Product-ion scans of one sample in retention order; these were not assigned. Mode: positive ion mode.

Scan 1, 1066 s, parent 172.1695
130.088	100
116.030	41

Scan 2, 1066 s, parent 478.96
461.941	3
461.025	100
460.135	42
443.039	32
442.176	5
435.128	4
434.174	4
433.174	10
425.481	4
415.190	10
351.292	5
334.086	5
333.062	8
307.288	4

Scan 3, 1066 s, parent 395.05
378.372	4
377.022	100
376.293	26
367.263	4
365.245	3
359.152	12
351.214	4
349.108	18
335.246	4
330.941	6
313.169	3
277.068	3
267.129	7
249.105	8
219.105	4
189.999	4

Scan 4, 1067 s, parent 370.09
352.883	41
352.146	100
351.063	61
334.924	20
334.172	12
333.165	12
329.196	7
326.312	6
325.286	24
324.100	8
323.168	6
311.120	7
309.165	12
307.279	10
214.957	19
183.065	12
172.163	16
138.945	8

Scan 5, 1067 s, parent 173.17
131.074	25
130.091	100
117.072	7
116.101	44
59.921	4

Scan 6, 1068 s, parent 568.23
550.922	27
550.096	87
549.258	62
540.213	10
539.381	11
533.462	12
532.957	13
532.130	20
531.307	7
524.344	14
506.292	13
505.059	10
504.193	9
440.175	9
396.897	100
378.693	32
361.113	6
333.336	6

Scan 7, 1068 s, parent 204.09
204.088	19
187.060	6
185.924	100
176.052	6
167.972	38
161.998	5
158.005	3
148.182	4
143.920	6
137.992	12
125.899	67

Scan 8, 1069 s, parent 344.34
327.085	7
326.088	16
299.058	3
173.137	100
172.106	100

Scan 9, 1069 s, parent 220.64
206.049	9
204.098	6
203.096	100
202.026	61
193.122	41
192.061	8
179.015	21
178.169	15
176.987	14
176.003	8
175.004	28
174.053	12
165.165	6
164.130	7
163.035	7
162.169	7
161.112	17
160.086	6

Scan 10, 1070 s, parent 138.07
121.058	10
120.058	51
111.044	5
109.913	52
95.956	100
95.083	15
93.876	22
81.945	6
77.898	10

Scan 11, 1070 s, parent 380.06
362.950	40
362.090	100
361.208	25
347.346	7
345.292	21
344.294	11
336.106	8
335.080	12
333.946	9
316.991	7
316.259	7
300.070	12
292.203	7
253.003	21
252.033	88
236.122	9
220.877	8
202.129	16

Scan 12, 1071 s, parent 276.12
276.120	32
259.150	14
257.998	100
257.018	15
248.036	14
246.020	15
244.092	14
240.137	7
234.120	22
233.160	12
232.180	15
230.047	30
216.081	15
215.166	12
214.256	16
204.115	15
201.941	11
191.131	19

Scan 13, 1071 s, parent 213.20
196.096	4
195.022	100
192.139	4
185.090	17
181.097	4
177.160	9
171.118	17
168.998	4
167.049	9
157.082	8
154.072	4
149.010	5
143.113	5
131.029	3
109.049	4
97.035	4
87.973	5

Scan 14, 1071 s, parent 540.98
523.028	100
522.519	75
504.760	70
497.241	6
495.057	8
478.288	4
477.248	8
476.326	3
413.312	8
201.160	3

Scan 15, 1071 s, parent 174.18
132.118	89
131.070	100
130.104	61
118.062	40
117.027	42
116.059	17
59.945	4

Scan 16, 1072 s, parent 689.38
672.757	14
672.054	43
671.227	100
670.612	50
658.455	14
654.455	16
652.697	35
643.668	15
642.566	11
641.489	11
633.455	10
626.946	14
561.173	21
553.209	11
460.266	19
417.079	12
409.303	9
226.229	12

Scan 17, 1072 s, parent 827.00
808.999	84
808.083	100
796.326	7
794.429	7
790.471	25
788.548	10
783.384	38
781.234	14
773.621	12
765.608	10
765.037	7
764.138	9
762.577	10
746.331	8
677.753	12
509.146	8
504.486	8
496.259	10

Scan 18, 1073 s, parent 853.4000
835.759	9
835.033	100
824.844	35
823.278	12
819.197	13
817.723	18
817.080	21
808.846	19
799.156	9
791.530	13
772.429	9
759.112	8
724.904	8
525.430	9
509.368	21
415.204	7
395.300	9
297.213	10

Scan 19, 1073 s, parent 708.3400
690.232	100
673.014	15
672.140	40
663.945	33
659.473	10
655.220	8
646.226	24
645.356	13
600.449	8
594.449	14
588.154	8
582.402	8
580.012	16
541.896	9
504.560	10
399.126	12
391.855	24
346.171	12

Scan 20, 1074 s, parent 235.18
218.113	4
217.071	100
207.157	13
199.035	10
193.009	15
191.104	22
189.919	3
189.099	14
179.033	27
177.106	11
175.009	13
164.930	4
163.147	6
150.960	6
149.045	4
133.026	4
123.001	5
108.916	4

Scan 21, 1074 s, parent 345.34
328.297	4
327.073	100
317.229	9
315.012	3
309.025	18
301.062	8
299.029	19
285.061	6
281.215	8
271.063	4
245.192	5
226.235	16
218.071	5
217.079	3
203.166	4
172.981	40
172.107	31
157.058	4

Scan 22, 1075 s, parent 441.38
424.175	16
423.154	100
420.306	4
408.944	4
406.303	4
405.110	14
397.226	17
396.001	11
394.986	10
383.324	4
381.255	4
380.091	4
378.158	6
367.249	6
359.222	5
345.132	4
314.918	4
270.221	7

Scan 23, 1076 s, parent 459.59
442.045	10
441.098	100
423.104	16
421.244	4
415.293	10
414.318	6
413.175	11
399.094	5
395.074	6
387.238	4
385.079	6
383.293	4
377.174	4
371.231	3
332.033	7
331.139	15
313.226	6
289.222	7

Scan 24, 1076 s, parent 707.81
690.736	18
690.051	95
688.992	100
680.481	20
672.325	24
663.293	27
661.135	12
653.536	11
652.975	15
622.120	23
609.325	19
572.350	14
568.222	22
535.225	21
511.514	13
488.045	13
465.229	12
401.481	14

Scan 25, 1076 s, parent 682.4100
672.982	6
665.196	60
664.293	100
663.691	19
663.012	7
661.161	8
649.966	7
647.240	13
646.116	17
639.028	9
638.337	13
636.960	12
635.896	6
620.218	11
619.025	13
606.205	6
428.394	7
382.198	7

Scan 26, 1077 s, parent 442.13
425.109	9
424.113	44
423.157	32
420.661	4
419.389	15
405.258	6
399.298	4
397.805	10
396.866	100
395.996	6
395.397	5
383.080	4
378.913	55
343.204	5
274.999	4

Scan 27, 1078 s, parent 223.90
206.029	18
205.019	73
187.040	3
178.039	5
177.019	32
172.116	10
165.010	5
163.955	13
163.005	100
150.986	5

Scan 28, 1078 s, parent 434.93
417.026	100
416.160	40
407.101	5
399.078	18
398.005	7
391.230	6
389.118	8
388.194	6
371.162	5
306.992	42
306.211	6
289.971	9
289.035	62
270.936	5
181.142	7
179.041	51
163.010	40
145.072	9

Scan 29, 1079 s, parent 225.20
207.065	16
164.957	4
143.039	8
99.922	100
83.021	3

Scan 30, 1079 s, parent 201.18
183.042	100
173.144	11
165.028	45
159.156	11
144.922	4
108.974	13
97.012	6
94.983	8
82.975	10

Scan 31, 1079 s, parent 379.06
360.985	84
359.995	15
343.067	15
333.159	17
329.210	7
319.259	8
318.220	5
252.070	13
251.106	100
235.128	6
233.120	15
203.170	7
202.152	5
201.041	32
191.133	6
161.017	11
159.033	10
146.994	6

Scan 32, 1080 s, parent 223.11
205.081	70
204.003	4
195.009	4
180.980	5
177.033	34
172.041	8
165.122	3
162.956	100
150.955	4
149.072	3
147.986	4
137.079	4

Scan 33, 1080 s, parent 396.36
379.120	16
378.066	16
351.123	5
225.163	100

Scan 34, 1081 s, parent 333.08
316.202	3
315.080	100
314.156	20
305.232	10
297.116	15
291.182	3
289.143	4
287.130	19
273.203	10
270.992	9
268.942	7
255.116	4
245.150	3

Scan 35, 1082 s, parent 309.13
292.055	4
291.066	100
290.086	19
281.094	6
273.144	13
266.215	7
265.113	4
263.280	13
254.244	3
253.103	3
249.096	6
244.955	4
230.962	5
223.131	5
164.032	4

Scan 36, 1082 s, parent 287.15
269.001	100
268.317	3
259.141	5
254.993	15
251.069	12
245.025	5
243.088	3
242.149	3
241.201	15
231.180	3
229.167	4
227.018	8
218.935	3
213.074	5
199.219	4
197.115	6
112.958	23

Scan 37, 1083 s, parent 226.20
209.143	5
207.996	16
198.117	4
144.163	8
143.029	7
100.924	77
99.940	100

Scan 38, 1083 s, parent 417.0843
402.989	22
402.101	100
400.977	6
399.138	36
398.137	10
387.006	9
381.105	8
374.132	3
371.082	11
359.078	4
353.134	3
323.278	3
289.154	12

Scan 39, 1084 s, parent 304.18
286.947	100
286.341	26
285.078	6
112.982	90

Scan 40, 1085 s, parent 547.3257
530.171	24
529.056	100
511.098	18
503.091	9
501.104	9
493.215	6
484.117	6
483.356	13
473.139	6
447.349	6
418.925	10
373.261	6
268.942	9
261.064	10
251.097	18
243.244	7
233.201	25
215.136	32

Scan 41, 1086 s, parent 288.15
271.018	13
270.063	100
269.196	10
261.061	6
260.235	7
256.104	10
252.040	11
246.045	7
244.205	5
242.934	5
242.105	8
229.167	5
220.115	5
216.067	5
202.021	10
114.027	25
112.980	27
99.089	8

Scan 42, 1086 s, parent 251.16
233.057	100
223.075	9
215.091	6
209.113	6
207.067	6
205.051	9
202.120	3
201.164	45
194.962	4
193.063	3
191.108	8
187.033	4
179.087	4
161.133	6
159.030	4
150.928	3

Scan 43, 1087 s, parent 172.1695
130.079	100
116.045	39

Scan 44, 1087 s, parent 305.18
287.925	75
286.992	100
286.192	12
277.089	7
269.106	10
263.066	4
259.108	14
249.105	4
247.151	4
245.034	8
231.062	4
229.134	4
217.061	5
205.012	4
202.940	10
176.994	5
113.931	26
112.944	49

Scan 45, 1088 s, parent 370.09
353.124	20
352.220	71
351.234	54
334.984	6
334.244	11
333.252	8
325.065	8
324.100	9
323.190	5
310.176	5
283.043	7
171.988	3
138.988	100

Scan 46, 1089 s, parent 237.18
219.071	100
209.115	4
201.082	8
195.086	3
191.020	13
186.223	3
181.068	4
177.039	16
165.057	14
163.065	5
153.131	5
151.068	10
149.043	12
147.033	13
123.166	4

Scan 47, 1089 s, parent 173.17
131.907	15
131.093	100
130.068	42
117.007	27
115.983	26
59.958	4

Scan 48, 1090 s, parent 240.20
223.114	10
222.118	7
187.033	4
130.056	100
128.085	25

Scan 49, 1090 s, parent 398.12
381.163	7
380.059	100
379.174	11
362.840	5
353.165	5
352.204	7
252.149	5
138.921	42

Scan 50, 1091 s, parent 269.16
251.064	100
241.092	5
233.021	10
227.159	9
225.093	4
223.143	10
219.110	5
215.247	5
213.123	7
209.115	5
201.192	11
199.082	6
189.081	4
187.077	5
179.125	5
165.207	4
159.131	6
147.021	7

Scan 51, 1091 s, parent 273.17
258.062	3
255.034	77
245.024	7
237.077	4
231.223	7
229.068	5
226.986	10
217.239	4
215.010	4
213.114	11
210.916	4
185.140	4
173.066	4
145.098	4
128.979	11
127.038	100
111.000	3
108.920	13

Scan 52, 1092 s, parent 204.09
189.039	4
185.946	100
176.079	4
167.931	42
162.079	6
148.120	4
144.108	3
137.997	7
125.894	58

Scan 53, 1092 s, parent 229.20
210.973	11
131.074	100
130.023	76

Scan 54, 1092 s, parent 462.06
444.864	100
444.153	42
443.185	59
434.275	4
427.121	5
426.182	7
425.284	10
424.724	4
417.276	7
416.170	6
415.219	8
402.981	3
401.298	3
398.941	9
333.991	5
333.045	9
315.316	4

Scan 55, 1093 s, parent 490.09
473.206	8
472.001	24
471.122	34
454.174	4
453.252	7
446.970	4
444.844	100
443.126	4
430.235	6
429.269	32
426.932	16
426.050	5
415.162	4
409.000	5
361.271	7
262.080	25
255.900	4
250.123	9

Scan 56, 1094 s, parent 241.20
224.186	7
223.075	36
213.066	5
205.104	4
199.191	3
195.001	4
183.005	3
177.126	3
131.039	100
130.068	66
129.025	23
128.059	19

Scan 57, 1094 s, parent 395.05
377.047	100
376.310	12
358.974	37
351.144	5
349.092	11
340.848	9
331.015	29
323.036	5
301.005	12
274.892	17
267.100	8
250.136	13
249.014	43
200.092	6
199.132	8
196.991	19
179.125	7
147.017	5

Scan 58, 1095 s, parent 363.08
345.126	100
344.197	23
335.019	4
327.154	15
318.990	4
318.094	4
317.131	15
305.087	4
303.047	12
299.136	6
289.046	4
281.164	4
275.327	4
236.089	12
235.122	26
218.087	10
217.156	16
189.006	4

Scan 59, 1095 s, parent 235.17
217.050	100
207.039	11
205.142	4
198.998	6
193.156	18
191.037	9
189.180	20
178.965	30
177.111	17
175.083	17
165.012	4
163.118	8
161.138	7
148.942	6
137.026	6
124.990	24
123.055	4
111.005	4

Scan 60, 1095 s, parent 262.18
245.065	18
244.079	100
241.228	8
234.213	12
230.006	5
220.911	9
220.039	19
219.161	6
217.970	16
217.148	6
215.941	18
206.095	8
204.198	6
203.058	11
201.992	14
199.954	11
190.118	12
134.889	5

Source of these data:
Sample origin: Ircinia campana
Instrument: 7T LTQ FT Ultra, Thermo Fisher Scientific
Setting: near-shore hard bottom reef
Material: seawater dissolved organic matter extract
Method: reverse phase LC, positive ESI, FT-ICR
Treatment: exhalent seawater
Study: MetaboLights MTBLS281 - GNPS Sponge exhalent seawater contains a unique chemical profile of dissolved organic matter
